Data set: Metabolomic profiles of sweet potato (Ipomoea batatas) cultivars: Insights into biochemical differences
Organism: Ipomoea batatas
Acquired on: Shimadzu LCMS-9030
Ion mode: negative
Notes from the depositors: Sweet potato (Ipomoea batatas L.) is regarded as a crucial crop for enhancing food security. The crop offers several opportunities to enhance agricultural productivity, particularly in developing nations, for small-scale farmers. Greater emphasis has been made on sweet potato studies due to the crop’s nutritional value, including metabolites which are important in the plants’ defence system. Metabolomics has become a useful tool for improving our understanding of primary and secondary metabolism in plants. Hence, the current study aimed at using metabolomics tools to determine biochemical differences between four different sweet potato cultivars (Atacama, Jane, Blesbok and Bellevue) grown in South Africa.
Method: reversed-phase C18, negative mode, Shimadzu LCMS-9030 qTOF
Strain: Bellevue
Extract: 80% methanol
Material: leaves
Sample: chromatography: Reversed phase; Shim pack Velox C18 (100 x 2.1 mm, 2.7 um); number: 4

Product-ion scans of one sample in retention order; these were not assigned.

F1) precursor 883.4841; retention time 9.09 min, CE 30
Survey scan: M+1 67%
[815.5006]=100

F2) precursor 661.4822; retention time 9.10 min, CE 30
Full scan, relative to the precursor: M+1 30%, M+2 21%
[255.2329]=100

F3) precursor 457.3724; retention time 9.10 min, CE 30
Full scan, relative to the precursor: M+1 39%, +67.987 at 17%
[130.9875]=6
[295.2522]=6
[313.2585]=14
[385.2410]=4
[385.3149]=100
[385.7050]=6
[457.3698]=42

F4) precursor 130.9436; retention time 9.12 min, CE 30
[100.9326]=100

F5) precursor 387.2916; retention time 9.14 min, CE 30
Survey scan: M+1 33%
[145.0293]=56
[387.2908]=100

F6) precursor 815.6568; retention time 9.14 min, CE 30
[225.0116]=100
[414.6891]=65
[510.4113]=84

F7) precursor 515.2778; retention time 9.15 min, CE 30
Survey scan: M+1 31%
[191.0554]=12
[279.2326]=16
[347.2608]=100

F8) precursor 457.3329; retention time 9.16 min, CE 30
[117.0340]=34
[313.2568]=14
[367.3054]=9
[385.2461]=3
[385.3156]=100
[415.3215]=4
[457.3328]=37

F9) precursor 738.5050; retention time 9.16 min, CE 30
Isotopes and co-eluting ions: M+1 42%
[279.2342]=100
[738.5097]=90

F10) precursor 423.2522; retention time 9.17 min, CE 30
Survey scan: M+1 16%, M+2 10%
[255.2328]=100

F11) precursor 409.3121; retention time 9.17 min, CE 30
[262.9597]=3
[409.3127]=100

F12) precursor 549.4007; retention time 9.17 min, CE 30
[503.3955]=100

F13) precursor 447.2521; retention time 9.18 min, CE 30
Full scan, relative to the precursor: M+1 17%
[279.2335]=100

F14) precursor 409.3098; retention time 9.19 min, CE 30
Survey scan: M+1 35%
[409.3112]=100

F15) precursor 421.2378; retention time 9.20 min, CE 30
[185.0210]=100

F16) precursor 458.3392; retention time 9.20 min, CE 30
[117.0346]=58
[118.0375]=17
[385.3187]=20
[386.3181]=100
[458.3379]=64

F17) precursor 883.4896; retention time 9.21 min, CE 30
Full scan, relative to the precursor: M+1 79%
[815.5010]=100

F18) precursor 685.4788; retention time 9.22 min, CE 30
[255.2321]=30
[279.2323]=100
[281.2507]=16

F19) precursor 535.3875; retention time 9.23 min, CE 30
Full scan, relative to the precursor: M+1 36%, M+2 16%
[367.3603]=100

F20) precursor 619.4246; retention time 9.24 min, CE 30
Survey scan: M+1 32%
[561.7664]=100

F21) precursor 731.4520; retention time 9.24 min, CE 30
[255.2348]=46
[293.1764]=37
[325.2032]=100
[484.4377]=7

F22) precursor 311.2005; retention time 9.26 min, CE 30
[149.0974]=100
[183.0124]=29
[276.3383]=5

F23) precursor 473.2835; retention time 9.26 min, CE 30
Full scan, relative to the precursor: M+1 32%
[205.1617]=2
[473.2831]=100

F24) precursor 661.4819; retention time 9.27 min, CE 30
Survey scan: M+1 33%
[255.2332]=100

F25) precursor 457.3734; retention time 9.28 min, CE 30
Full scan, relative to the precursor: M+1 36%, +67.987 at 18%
[117.0346]=25
[161.0255]=3
[313.2567]=13
[367.3052]=10
[385.3159]=100
[457.3730]=37

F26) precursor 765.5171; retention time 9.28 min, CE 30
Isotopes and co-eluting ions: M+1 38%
[765.5194]=100

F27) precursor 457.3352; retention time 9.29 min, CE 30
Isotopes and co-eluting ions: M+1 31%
[117.0337]=21
[161.0242]=7
[313.2582]=11
[331.2664]=4
[367.3042]=6
[385.3151]=100
[457.3335]=31

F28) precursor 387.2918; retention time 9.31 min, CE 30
[117.0342]=49
[118.0424]=21
[145.0294]=65
[258.0020]=12
[387.2923]=100

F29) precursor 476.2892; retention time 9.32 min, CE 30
[168.0142]=6
[232.8639]=5
[307.2641]=43
[308.2682]=100

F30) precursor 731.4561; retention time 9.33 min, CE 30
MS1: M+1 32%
[255.2330]=39
[293.1769]=39
[325.2025]=100
[731.4509]=20

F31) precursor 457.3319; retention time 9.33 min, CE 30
[117.0346]=18
[313.2569]=18
[367.3011]=4
[385.3152]=100
[457.3320]=27

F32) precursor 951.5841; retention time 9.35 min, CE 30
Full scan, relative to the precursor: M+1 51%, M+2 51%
[815.4971]=42
[951.5803]=100

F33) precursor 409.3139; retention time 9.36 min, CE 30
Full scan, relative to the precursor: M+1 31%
[409.3127]=100

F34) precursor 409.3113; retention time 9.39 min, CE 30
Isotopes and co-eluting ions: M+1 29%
[261.8473]=3
[409.3120]=100

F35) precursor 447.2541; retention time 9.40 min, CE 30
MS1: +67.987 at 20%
[279.2325]=100

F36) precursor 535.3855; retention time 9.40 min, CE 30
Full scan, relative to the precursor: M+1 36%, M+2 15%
[489.3847]=100

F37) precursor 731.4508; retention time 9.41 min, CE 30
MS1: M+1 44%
[255.2343]=51
[293.1780]=43
[325.2008]=100
[423.2449]=16
[731.4558]=37

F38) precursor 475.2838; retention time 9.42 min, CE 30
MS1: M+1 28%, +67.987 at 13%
[307.2650]=100

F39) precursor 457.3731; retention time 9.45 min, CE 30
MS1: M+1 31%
[313.2584]=8
[331.2640]=7
[367.3050]=6
[385.3159]=100
[457.3723]=39

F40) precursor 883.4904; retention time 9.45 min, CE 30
[815.5042]=100

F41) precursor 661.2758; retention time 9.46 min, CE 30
[152.9953]=23
[171.0077]=16
[255.2334]=100

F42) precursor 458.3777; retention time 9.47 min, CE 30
[385.3145]=17
[386.3198]=100
[458.3735]=72

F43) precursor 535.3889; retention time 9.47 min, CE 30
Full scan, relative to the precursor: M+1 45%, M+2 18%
[367.3614]=100

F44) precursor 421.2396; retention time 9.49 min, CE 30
[185.0219]=100

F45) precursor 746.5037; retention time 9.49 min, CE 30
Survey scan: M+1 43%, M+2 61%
[530.4555]=39
[710.5232]=100

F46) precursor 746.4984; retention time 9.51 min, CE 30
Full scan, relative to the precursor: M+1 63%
[517.1235]=14
[710.5268]=100

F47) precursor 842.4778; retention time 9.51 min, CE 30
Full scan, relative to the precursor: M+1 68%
[100.9334]=89
[130.9444]=100

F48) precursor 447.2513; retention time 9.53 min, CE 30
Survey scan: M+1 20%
[279.2333]=100

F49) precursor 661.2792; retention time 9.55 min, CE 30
[152.9960]=17
[171.0057]=12
[255.2333]=100
[423.2477]=9

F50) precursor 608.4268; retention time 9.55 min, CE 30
[175.8119]=100

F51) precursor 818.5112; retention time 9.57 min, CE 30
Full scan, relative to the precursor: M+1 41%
[109.5463]=7
[646.7121]=7
[818.5090]=100

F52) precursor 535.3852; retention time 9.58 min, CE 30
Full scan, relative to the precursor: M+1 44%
[206.1499]=24
[245.7920]=35
[489.3766]=100
[489.3875]=63

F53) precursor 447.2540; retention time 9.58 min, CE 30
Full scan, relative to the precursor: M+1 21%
[279.2328]=100

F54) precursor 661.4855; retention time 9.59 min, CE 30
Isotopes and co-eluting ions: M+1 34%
[255.2328]=100

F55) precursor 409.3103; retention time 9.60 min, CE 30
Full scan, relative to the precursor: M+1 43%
[409.3114]=100

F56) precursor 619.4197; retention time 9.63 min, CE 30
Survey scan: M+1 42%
[528.1163]=100

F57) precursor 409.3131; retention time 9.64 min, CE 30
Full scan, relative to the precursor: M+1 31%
[409.3110]=100

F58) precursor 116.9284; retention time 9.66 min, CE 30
[100.9248]=100

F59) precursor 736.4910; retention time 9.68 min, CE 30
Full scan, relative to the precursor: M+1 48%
[152.9955]=15
[277.2170]=99
[279.0500]=8
[279.2337]=100
[281.2510]=29
[394.8051]=11
[736.4960]=58

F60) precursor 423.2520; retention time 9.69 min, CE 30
[255.2344]=100
